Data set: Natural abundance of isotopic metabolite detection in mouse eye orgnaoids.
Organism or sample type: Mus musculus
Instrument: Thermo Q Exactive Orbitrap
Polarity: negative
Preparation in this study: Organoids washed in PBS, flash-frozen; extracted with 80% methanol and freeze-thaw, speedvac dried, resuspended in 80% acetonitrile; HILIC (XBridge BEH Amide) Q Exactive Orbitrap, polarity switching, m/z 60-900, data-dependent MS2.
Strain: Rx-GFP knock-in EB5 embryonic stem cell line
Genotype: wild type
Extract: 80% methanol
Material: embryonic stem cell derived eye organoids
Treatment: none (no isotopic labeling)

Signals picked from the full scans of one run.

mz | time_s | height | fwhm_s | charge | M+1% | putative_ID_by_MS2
90.0284 | 216 | 1.8e6 | 13 | - | - |
159.0563 | 217 | 1.4e6 | 8 | 1 | 4 |
106.0413 | 217 | 1.4e6 | 5 | - | - |
244.1374 | 217 | 1.3e6 | 7 | 1 | 13 |
92.0351 | 219 | 8.4e6 | 15 | - | - |
88.0409 | 219 | 3.0e6 | 13 | - | - |
90.0283 | 219 | 2.3e6 | 30 | 1 | 14 |
143.1077 | 219 | 2.1e6 | 10 | 1 | 7 |
65.0144 | 219 | 1.8e6 | 10 | - | - |
61.9882 | 219 | 9.9e5 | 5 | - | - |
353.0490 | 221 | 2.3e6 | 7 | 1 | 23 |
129.0557 | 222 | 8.9e7 | 7 | 1 | 7 |
188.9516 | 222 | 7.2e7 | 7 | 1 | 7 | C7H3Cl2O2-
135.0451 | 222 | 1.0e7 | 5 | 1 | 8 |
348.2757 | 222 | 8.1e6 | 5 | 1 | 20 |
192.9455 | 222 | 8.1e6 | 5 | 1 | 7 |
253.1444 | 222 | 4.9e6 | 7 | 1 | 15 |
361.2056 | 222 | 3.6e6 | 7 | 1 | 17 |
120.9964 | 222 | 3.3e6 | 7 | - | - |
144.9617 | 222 | 2.9e6 | 7 | - | - |
146.9587 | 222 | 2.2e6 | 5 | - | - |
134.0472 | 222 | 1.2e6 | 118 | 1 | 10 | C5H4N5-
154.9905 | 222 | 9.9e5 | 5 | - | - |
241.0730 | 222 | 8.8e5 | 5 | - | - |
115.0400 | 224 | 1.9e6 | 7 | 1 | 5 |
217.0029 | 224 | 7.8e5 | 15 | - | - |
88.0409 | 232 | 3.4e6 | 12 | - | - |
90.0282 | 232 | 1.7e6 | 7 | - | - |
65.0144 | 232 | 9.4e5 | 7 | - | - |
88.0408 | 234 | 2.2e6 | 9 | - | - |
92.0350 | 245 | 6.5e6 | 19 | - | - |
61.9882 | 245 | 3.8e6 | 12 | - | - |
112.9855 | 252 | 1.0e6 | 12 | - | - |
89.0248 | 253 | 5.4e7 | 10 | - | - |
61.9882 | 255 | 4.2e6 | 17 | - | - |
65.0144 | 255 | 9.9e5 | 19 | - | - |
89.0248 | 259 | 5.1e7 | 9 | - | - |
92.0350 | 264 | 7.5e6 | 19 | - | - |
105.0381 | 264 | 2.1e6 | 9 | - | - |
101.0613 | 266 | 2.3e6 | 59 | - | - |
92.0350 | 267 | 7.2e6 | 9 | - | - |
115.0400 | 279 | 8.7e5 | 24 | - | - |
105.0381 | 281 | 3.0e6 | 26 | - | - |
87.0092 | 281 | 1.3e6 | 7 | - | - |
78.9191 | 281 | 1.3e6 | 12 | - | - |
131.0906 | 281 | 8.4e5 | 40 | - | - |
89.0248 | 283 | 6.9e7 | 7 | 1 | 3 |
88.0409 | 283 | 3.9e6 | 33 | 1 | 3 |
114.0559 | 283 | 3.5e6 | 92 | - | - | C5H8NO2-
156.9908 | 283 | 1.6e6 | 26 | - | - |
115.0400 | 284 | 9.2e5 | 39 | - | - |
92.0350 | 288 | 9.5e6 | 14 | - | - |
106.0413 | 288 | 2.1e6 | 10 | 1 | 5 | C5H4N3-
87.0092 | 290 | 2.4e6 | 8 | - | - |
80.9171 | 290 | 1.5e6 | 20 | - | - |
89.0248 | 293 | 6.6e7 | 7 | - | - |
92.0350 | 295 | 8.1e6 | 7 | - | - |
88.0409 | 295 | 3.5e6 | 8 | 1 | 8 |
60.0171 | 300 | 1.3e6 | 9 | - | - |
92.0350 | 303 | 8.9e6 | 7 | - | - |
87.0093 | 303 | 3.9e6 | 14 | - | - |
106.0413 | 303 | 2.4e6 | 7 | 1 | 3 |
129.0557 | 303 | 1.8e6 | 30 | - | - |
80.9170 | 305 | 1.6e6 | 17 | - | - |
78.9190 | 305 | 1.6e6 | 19 | - | - |
91.0510 | 305 | 9.4e5 | 22 | - | - |
92.0350 | 306 | 8.6e6 | 7 | - | - |
88.0409 | 306 | 4.0e6 | 14 | 1 | 4 |
60.0170 | 306 | 1.8e6 | 30 | - | - |
168.0666 | 311 | 2.5e7 | 22 | - | - | pyridoxine, C8H11NO3 [M-H]-
87.0092 | 311 | 4.0e6 | 12 | 1 | 2 |
112.0515 | 315 | 5.4e6 | 59 | 1 | 4 | C4H6N3O-
150.0560 | 315 | 2.1e6 | 47 | 1 | 6 | C8H8NO2-
61.0179 | 315 | 1.2e6 | 52 | - | - |
89.0248 | 316 | 6.6e7 | 22 | - | - |
141.0169 | 316 | 7.2e6 | 61 | 1 | 4 |
88.0409 | 316 | 3.8e6 | 12 | - | - |
65.0144 | 316 | 1.9e6 | 54 | - | - |
106.0413 | 316 | 1.9e6 | 12 | - | - |
156.9908 | 316 | 1.7e6 | 37 | 1 | 5 |
80.9170 | 316 | 1.7e6 | 10 | - | - |
78.9190 | 316 | 1.5e6 | 13 | - | - |
168.0665 | 318 | 3.0e7 | 8 | 1 | 8 | pyridoxine, C8H11NO3 [M-H]-
91.0509 | 318 | 9.2e5 | 10 | - | - |
131.0906 | 318 | 8.3e5 | 39 | 1 | 3 |
166.0816 | 318 | 7.9e5 | 87 | - | - |
89.0248 | 320 | 6.3e7 | 10 | - | - |
168.0666 | 325 | 2.4e7 | 19 | - | - | pyridoxine, C8H11NO3 [M-H]-
156.9908 | 325 | 1.2e6 | 33 | - | - |
80.9170 | 334 | 7.9e5 | 8 | - | - |
89.0248 | 335 | 4.0e7 | 15 | 1 | 3 |
89.0248 | 344 | 5.7e7 | 7 | - | - |
168.0665 | 344 | 1.9e7 | 12 | - | - | pyridoxine, C8H11NO3 [M-H]-
204.0431 | 344 | 2.5e6 | 53 | 1 | 9 | C8H11ClNO3-
91.0510 | 344 | 9.8e5 | 7 | - | - |
89.0248 | 349 | 3.4e7 | 9 | - | - |
88.0409 | 353 | 4.4e6 | 11 | - | - |
87.0092 | 353 | 1.9e6 | 17 | - | - |
165.0781 | 353 | 1.5e6 | 36 | - | - |
65.0144 | 353 | 1.2e6 | 26 | - | - |
